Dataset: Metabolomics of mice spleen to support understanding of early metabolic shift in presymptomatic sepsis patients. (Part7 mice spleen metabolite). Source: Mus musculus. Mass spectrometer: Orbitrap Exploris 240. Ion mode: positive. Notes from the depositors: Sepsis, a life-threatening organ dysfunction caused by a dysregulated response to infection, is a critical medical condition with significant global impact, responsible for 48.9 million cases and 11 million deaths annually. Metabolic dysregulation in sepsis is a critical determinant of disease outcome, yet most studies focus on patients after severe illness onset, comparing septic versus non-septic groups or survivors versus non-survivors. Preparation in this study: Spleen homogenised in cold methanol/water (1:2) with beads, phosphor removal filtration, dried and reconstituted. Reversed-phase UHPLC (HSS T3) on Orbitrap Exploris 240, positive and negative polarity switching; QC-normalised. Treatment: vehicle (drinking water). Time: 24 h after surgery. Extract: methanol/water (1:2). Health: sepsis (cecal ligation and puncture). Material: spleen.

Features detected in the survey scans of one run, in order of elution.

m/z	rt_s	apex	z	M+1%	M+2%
155.047	435	1.3e6	-	-	-
354.179	435	9.7e5	-	-	-
127.015	435	6.0e5	-	-	-
366.181	435	4.4e5	-	-	-
88.022	437	1.2e6	-	-	-
179.107	437	9.5e5	-	-	-
151.112	437	8.1e5	-	-	-
179.961	437	6.5e5	-	-	-
133.101	437	6.0e5	-	-	-
163.061	437	4.3e5	-	-	-
181.071	437	4.2e5	-	-	-
93.070	437	4.1e5	-	-	-
189.037	437	3.5e5	-	-	-
231.207	437	2.2e6	-	-	-
211.094	437	1.3e6	-	-	-
223.130	437	6.9e5	-	-	-
651.871	437	6.9e5	2	84	-
225.043	437	6.7e5	-	-	-
203.128	437	6.4e5	-	-	-
189.112	437	6.2e5	-	-	-
171.102	437	5.9e5	-	-	-
834.689	437	5.5e5	-	-	-
202.144	437	5.1e5	-	-	-
834.441	437	4.5e5	-	-	-
123.117	437	3.6e5	-	-	-
183.102	437	3.6e5	-	-	-
842.253	438	1.3e6	-	-	-
842.052	438	1.3e6	-	-	-
841.851	438	1.2e6	-	-	-
842.453	438	8.8e5	-	-	-
701.877	438	8.0e5	-	-	-
842.653	438	5.8e5	-	-	-
702.045	438	4.8e5	-	-	-
841.651	438	4.3e5	-	-	-
149.060	438	4.0e5	-	-	-
824.443	438	3.0e5	-	-	-
367.238	439	2.4e6	-	-	-
204.105	439	5.4e5	-	-	-
195.138	439	4.0e5	-	-	-
101.096	439	1.8e6	-	-	-
